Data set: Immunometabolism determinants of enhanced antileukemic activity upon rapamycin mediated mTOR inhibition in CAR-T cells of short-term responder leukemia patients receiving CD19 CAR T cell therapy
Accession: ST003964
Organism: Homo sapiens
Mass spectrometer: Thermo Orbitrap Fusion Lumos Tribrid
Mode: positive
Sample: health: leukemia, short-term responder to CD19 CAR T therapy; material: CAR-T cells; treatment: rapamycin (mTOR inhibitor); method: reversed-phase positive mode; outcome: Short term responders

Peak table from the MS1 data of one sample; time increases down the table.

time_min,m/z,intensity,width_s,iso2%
14.39,223.064,6.1e5,7,-
14.39,371.168,5.2e5,49,-
14.39,325.274,4.6e5,7,-
14.39,449.289,4.2e5,9,-
14.39,437.254,3.8e5,7,-
14.39,377.305,3.1e5,5,-
14.40,309.279,8.7e5,8,-
14.40,263.237,3.5e5,6,-
14.40,424.254,3.3e5,8,-
14.42,368.425,2.0e6,5,-
14.42,544.341,9.4e5,6,-
14.42,156.991,6.5e5,78,-
14.42,528.307,4.5e5,3,-
14.42,227.201,3.1e5,3,-
14.43,223.989,7.3e5,116,-
14.43,299.186,4.0e5,6,-
14.43,553.299,3.4e5,7,-
14.43,550.322,3.3e5,5,-
14.44,427.194,5.0e5,80,-
14.44,100.014,4.7e5,6,-
14.44,465.247,4.6e5,5,-
14.44,286.165,4.3e5,3,-
14.44,541.337,3.8e5,3,-
14.44,358.295,3.7e5,5,-
14.44,402.285,3.6e5,8,-
14.44,271.190,3.5e5,3,-
14.44,522.291,3.3e5,6,-
14.45,813.685,1.4e6,73,-
14.45,702.563,9.7e5,62,-
14.45,780.554,8.8e5,50,-
14.45,675.544,7.8e5,60,-
14.45,790.559,6.5e5,39,-
14.45,532.385,6.1e5,5,-
14.45,576.411,6.0e5,3,-
14.45,488.358,5.6e5,7,-
14.45,467.300,4.6e5,65,-
14.45,311.258,4.4e5,4,-
14.45,525.268,3.6e5,10,-
14.45,319.263,3.5e5,12,-
14.45,369.152,3.4e5,3,-
14.45,504.281,3.4e5,5,-
14.45,271.116,3.0e5,3,-
14.46,531.408,1.0e6,20,-
14.46,122.101,5.8e5,9,-
14.46,267.232,5.6e5,39,-
14.46,330.264,4.4e5,5,-
14.46,546.489,4.2e5,3,-
14.46,243.123,4.0e5,5,-
14.46,776.233,3.2e5,4,-
14.47,269.211,9.2e5,6,-
14.47,367.284,7.9e5,10,-
14.47,222.149,5.2e5,21,-
14.47,444.332,4.7e5,30,-
14.47,448.291,4.2e5,28,-
14.47,339.271,4.0e5,20,-
14.47,502.374,3.8e5,4,-
14.47,309.243,3.4e5,5,-
14.48,414.322,3.4e5,4,-
14.49,388.233,5.1e5,24,-
14.49,703.573,5.0e5,24,-
14.49,179.143,4.8e5,15,-
14.49,287.148,4.7e5,8,-
14.49,255.232,4.7e5,13,-
14.49,105.954,4.6e5,14,-
14.49,219.174,4.3e5,3,-
14.49,339.216,3.9e5,3,-
14.49,244.154,3.9e5,13,-
14.49,337.236,3.5e5,8,-
14.49,229.143,3.4e5,8,-
14.49,508.312,3.2e5,5,-
14.49,524.307,2.8e5,6,-
14.50,593.442,1.6e6,12,-
14.50,381.300,9.5e5,7,-
14.50,416.337,7.6e5,21,-
14.50,398.327,5.5e5,9,-
14.50,462.306,5.0e5,13,-
14.50,337.201,4.6e5,24,-
14.50,555.278,4.4e5,14,-
14.50,327.008,4.3e5,9,-
14.50,411.311,3.9e5,4,-
14.50,412.342,3.7e5,10,-
14.50,318.228,3.0e5,6,-
14.51,283.227,4.5e5,5,-
14.51,256.154,4.1e5,19,-
14.51,276.181,3.7e5,12,-
14.51,523.289,3.7e5,6,-
14.51,203.143,3.2e5,4,-
14.52,701.559,1.7e6,53,-
14.52,295.116,6.0e5,119,-
14.52,151.148,4.6e5,16,-
14.52,485.236,4.5e5,7,-
14.52,421.293,3.9e5,7,-
14.52,291.196,3.4e5,4,-
14.53,799.568,2.0e6,62,-
14.53,354.337,1.6e6,4,-
14.53,394.329,9.4e5,4,-
14.53,258.243,5.4e5,6,-
14.53,291.231,4.1e5,4,-
14.53,302.160,3.2e5,5,-
14.54,571.429,1.5e6,9,-
14.54,259.169,1.2e6,4,-
14.54,814.687,7.6e5,67,-
14.54,818.590,5.9e5,13,-
14.54,360.311,5.7e5,12,-
14.54,359.168,4.9e5,71,-
14.54,535.272,4.0e5,9,-
14.54,507.331,3.2e5,6,-
14.55,279.159,2.0e6,6,-
14.55,149.023,1.8e6,5,-
14.55,826.595,1.2e6,62,-
14.55,768.554,6.3e5,30,-
14.55,340.321,6.3e5,3,-
14.55,437.215,6.2e5,163,-
14.55,365.268,5.5e5,25,-
14.55,366.300,5.5e5,5,-
14.55,161.096,5.3e5,25,-
14.55,286.165,5.1e5,8,-
14.55,364.197,4.7e5,7,-
14.55,406.280,4.4e5,9,-
14.55,214.217,4.2e5,7,-
14.56,307.263,8.3e5,23,-
14.56,363.289,4.9e5,35,-
14.56,467.301,4.6e5,16,-
14.56,281.211,4.4e5,5,-
14.56,457.205,4.3e5,13,-
14.56,321.242,4.3e5,5,-
14.57,762.591,1.6e6,55,-
14.57,207.018,4.5e5,20,-
14.57,313.201,4.0e5,8,-
14.58,371.101,1.7e6,5,-
14.58,342.300,1.2e6,11,-
14.58,299.062,1.1e6,4,-
14.58,363.219,6.8e5,9,-
14.58,531.278,6.0e5,32,-
14.58,355.070,5.8e5,10,-
14.58,453.247,5.6e5,13,-
14.58,153.055,3.7e5,26,-
14.58,351.326,3.6e5,6,-
14.58,227.201,3.4e5,4,-
14.58,283.115,3.2e5,8,-
14.59,223.064,2.0e6,4,-
14.59,149.045,6.9e5,3,-
14.59,111.044,3.7e5,21,-
14.60,549.416,1.1e6,12,-
14.60,248.059,6.1e5,3,-
14.60,544.341,4.8e5,4,-
14.60,319.263,2.9e5,5,-
14.61,788.608,2.0e6,87,-
14.61,325.274,7.0e5,18,-
14.61,480.309,6.1e5,3,-
14.61,284.911,5.8e5,51,-
14.61,525.268,3.3e5,6,-
14.62,113.017,6.3e5,47,-
14.62,439.270,4.9e5,26,-
14.62,407.315,4.6e5,9,-
14.62,339.271,4.2e5,3,-
14.62,185.117,4.0e5,6,-
14.62,338.218,3.9e5,12,-
14.62,471.258,3.5e5,7,-
14.62,459.258,3.4e5,6,-
14.63,810.600,1.3e6,79,-
14.63,465.430,7.9e5,17,-
14.63,477.231,5.8e5,23,-
14.63,419.315,4.9e5,5,-
14.63,311.258,4.7e5,5,-
14.63,489.231,4.6e5,54,-
14.63,366.249,4.3e5,11,-
14.63,307.153,4.1e5,11,-
14.64,530.325,1.2e6,3,-
14.64,283.263,8.1e5,13,-
14.64,759.573,7.1e5,65,-
14.64,100.014,5.4e5,12,-
14.64,773.552,4.8e5,47,-
14.64,393.228,4.3e5,5,-
14.64,364.197,4.3e5,6,-
14.64,155.070,4.3e5,5,-
14.64,493.351,3.8e5,11,-
14.64,214.253,3.5e5,5,-
14.64,263.164,3.5e5,7,-
14.65,365.305,6.9e5,54,-
14.65,393.300,6.0e5,49,-
14.65,417.210,5.2e5,68,-
14.65,462.306,4.6e5,9,-
14.65,143.959,4.2e5,3,-
14.65,293.211,3.9e5,7,-
14.65,568.333,3.8e5,5,-
14.65,265.253,3.7e5,4,-
14.66,825.582,6.3e5,69,-
14.66,379.212,4.3e5,7,-
14.66,293.137,3.9e5,12,-
14.66,552.338,3.6e5,5,-
14.66,559.309,3.6e5,6,-
14.66,426.270,3.5e5,6,-
14.66,279.195,3.5e5,6,-
14.67,783.572,8.9e5,82,-
14.67,432.296,4.2e5,5,-
14.67,474.270,4.0e5,15,-
14.67,512.307,3.9e5,5,-
14.67,271.115,3.8e5,6,-
14.67,194.118,3.6e5,5,-
14.67,569.293,3.5e5,4,-
14.67,340.196,3.1e5,4,-
14.68,369.300,1.2e6,5,-
14.68,351.289,8.4e5,10,-
14.68,391.283,8.2e5,18,-
14.68,425.326,6.2e5,10,-
14.68,414.358,6.2e5,18,-
14.68,333.279,5.4e5,8,-
14.68,369.152,5.0e5,6,-
14.68,221.154,5.0e5,61,-
14.68,367.248,4.6e5,14,-
14.68,544.385,4.0e5,5,-
14.68,366.212,3.9e5,6,-
14.68,496.312,3.8e5,4,-
14.68,650.406,3.6e5,5,-
14.68,343.212,3.6e5,3,-
14.68,163.075,3.6e5,5,-
14.69,812.616,1.7e6,67,-
14.69,758.569,1.4e6,69,-
14.69,527.403,9.7e5,7,-
14.69,395.278,7.0e5,11,-
14.69,827.599,6.5e5,52,-
14.69,789.612,5.8e5,33,-
14.69,449.326,5.3e5,12,-
14.69,781.557,4.9e5,5,-
14.69,405.298,4.4e5,10,-
14.69,593.442,4.0e5,2,-
14.69,415.232,3.9e5,8,-
14.70,428.337,5.6e5,6,-
14.70,456.368,4.1e5,3,-
14.70,430.280,4.0e5,9,-
14.70,194.009,1.5e6,4,-
14.70,811.604,7.4e5,60,-
14.70,480.335,5.6e5,4,-
14.70,511.251,5.5e5,155,-
14.70,485.236,5.4e5,7,-
14.70,491.336,5.2e5,16,-
14.70,587.304,4.3e5,7,-
14.70,367.284,3.7e5,7,-
14.71,461.236,7.2e5,107,-
14.71,265.180,4.2e5,3,-
14.71,453.358,3.9e5,5,-
14.71,571.310,3.8e5,4,-
14.72,784.584,1.5e6,74,-
14.72,158.154,4.3e5,19,-
14.72,518.332,3.7e5,11,-
14.72,276.180,3.5e5,6,-
14.73,808.583,1.4e6,70,-
14.73,810.558,7.6e5,5,-
14.73,505.390,6.6e5,13,-
14.73,383.168,6.5e5,92,-
14.73,854.584,5.8e5,3,-
14.73,369.125,4.9e5,5,-
14.73,815.697,4.8e5,13,-
14.73,735.573,4.8e5,16,-
14.73,361.310,4.6e5,5,-
14.73,224.057,4.2e5,2,-
14.73,177.091,3.6e5,8,-
14.73,470.260,3.6e5,5,-
14.74,335.258,5.0e5,11,-
14.74,263.164,4.4e5,4,-
14.75,469.241,5.7e5,74,-
14.75,472.363,5.2e5,37,-
14.75,337.202,4.5e5,9,-
14.75,323.295,4.4e5,7,-
14.75,555.315,3.9e5,12,-
14.75,386.253,3.7e5,4,-
14.76,299.258,2.1e6,5,-
14.76,722.505,1.0e6,6,-
14.76,766.532,9.9e5,7,-
14.76,370.331,7.2e5,6,-
14.76,281.248,6.4e5,21,-
14.76,550.323,5.0e5,19,-
14.76,330.161,4.8e5,114,-
14.76,327.217,4.6e5,29,-
14.76,379.284,4.5e5,21,-
14.76,488.358,4.4e5,5,-
14.76,444.296,3.6e5,6,-
14.77,734.569,8.4e5,67,-
14.77,357.152,7.1e5,45,-
14.77,353.195,7.1e5,49,-
14.77,481.279,5.4e5,18,-
14.77,453.248,5.3e5,13,-
14.77,179.143,5.2e5,8,-
14.77,533.257,4.7e5,25,-
14.77,137.060,3.9e5,13,-
14.78,377.305,5.7e5,35,-
14.78,227.201,5.2e5,11,-
14.78,169.122,5.2e5,33,-
14.78,339.217,4.2e5,3,-
14.79,678.479,1.3e6,3,-
14.79,197.154,5.1e5,12,-
14.79,803.598,4.5e5,2,-
14.79,194.118,4.3e5,3,-
14.79,542.405,4.3e5,9,-
14.79,359.168,4.2e5,11,-
14.79,314.196,4.0e5,11,-
14.79,185.117,3.9e5,8,-
14.79,279.196,3.6e5,3,-
14.80,459.258,5.2e5,6,-
14.80,411.238,4.6e5,9,-
14.80,267.195,4.4e5,12,-
14.80,319.263,4.2e5,9,-
14.80,416.228,4.1e5,3,-
14.80,471.258,3.7e5,5,-
14.81,111.044,4.2e5,13,-
14.82,634.453,1.1e6,5,-
14.82,497.236,5.6e5,87,-
14.82,359.207,3.9e5,11,-
14.82,520.312,3.6e5,3,-
14.83,546.400,1.0e6,6,-
14.83,590.426,1.0e6,7,-
14.83,430.353,6.3e5,19,-
14.83,292.176,6.2e5,39,-
14.83,318.228,6.1e5,14,-
14.83,628.195,6.0e5,8,-
14.83,329.196,5.9e5,25,-
14.83,491.373,5.3e5,14,-
14.83,474.306,5.0e5,8,-
14.83,412.342,5.0e5,9,-
14.83,489.231,4.7e5,7,-
14.83,371.168,4.3e5,5,-
14.83,302.160,3.8e5,5,-
14.84,384.347,1.4e6,8,-
14.84,356.316,1.2e6,6,-
14.84,345.152,6.9e5,104,-
14.84,797.550,5.1e5,19,-
14.84,541.299,4.8e5,8,-
14.84,508.311,4.6e5,4,-
14.84,283.190,4.5e5,24,-
14.84,467.301,4.5e5,5,-
14.84,138.099,4.4e5,5,-
14.84,407.243,4.3e5,37,-
14.84,504.281,4.0e5,5,-
14.84,415.233,3.9e5,9,-
14.85,502.374,8.0e5,9,-
14.85,416.265,6.1e5,52,-
14.85,483.295,4.8e5,12,-
14.85,194.154,4.0e5,7,-
14.85,233.154,3.8e5,7,-
14.85,456.280,3.7e5,8,-
14.86,539.129,1.1e6,4,-
14.86,813.619,7.0e5,70,-
14.86,361.272,6.3e5,7,-
14.86,349.201,4.9e5,14,-
14.86,427.269,4.8e5,12,-
14.86,744.591,4.5e5,10,-
14.86,413.179,4.4e5,13,-
14.86,490.265,3.3e5,5,-
14.87,122.100,6.9e5,9,-
14.87,781.557,5.2e5,5,-
14.87,143.959,3.6e5,5,-
14.88,368.316,1.5e6,5,-
14.88,458.348,6.7e5,9,-
14.88,289.165,5.2e5,16,-
14.88,442.353,5.1e5,6,-
14.88,440.374,5.0e5,7,-
14.88,381.300,4.4e5,4,-
14.88,267.121,4.2e5,5,-
14.88,267.232,4.1e5,8,-
14.88,203.143,3.6e5,15,-
14.89,309.131,6.4e5,109,-
14.89,514.410,6.4e5,22,-
14.89,383.168,6.1e5,19,-
14.89,449.325,5.9e5,6,-
14.89,414.322,5.5e5,7,-
14.89,265.216,5.5e5,15,-
14.89,544.421,5.4e5,16,-
14.89,504.317,4.7e5,9,-
14.89,468.280,4.4e5,9,-
14.89,115.964,4.4e5,14,-
14.89,177.091,4.2e5,6,-
14.89,171.149,4.2e5,6,-
14.90,465.430,5.4e5,14,-
14.90,777.575,5.3e5,4,-
14.90,455.264,5.0e5,9,-
14.90,309.279,4.5e5,5,-
14.90,340.197,3.2e5,4,-
14.91,403.233,1.4e6,4,-
14.91,435.309,5.7e5,32,-
14.91,299.186,5.3e5,23,-
14.91,153.055,4.6e5,24,-
14.91,409.331,4.1e5,4,-
14.92,395.316,6.3e5,46,-
14.92,680.451,5.5e5,17,-
14.92,497.236,5.0e5,8,-
14.92,423.347,4.9e5,13,-
14.92,444.296,4.0e5,7,-
14.93,521.118,1.7e6,4,-
14.93,776.570,1.4e6,30,-
14.93,223.064,9.6e5,11,-
14.93,481.241,6.3e5,58,-
14.93,493.351,5.4e5,20,-
14.93,277.180,4.3e5,8,-
14.94,355.070,1.7e6,10,-
14.94,556.155,1.6e6,4,-
14.94,299.062,8.7e5,10,-
14.94,809.587,8.1e5,84,-
14.94,269.211,5.3e5,14,-
14.94,330.161,5.0e5,7,-
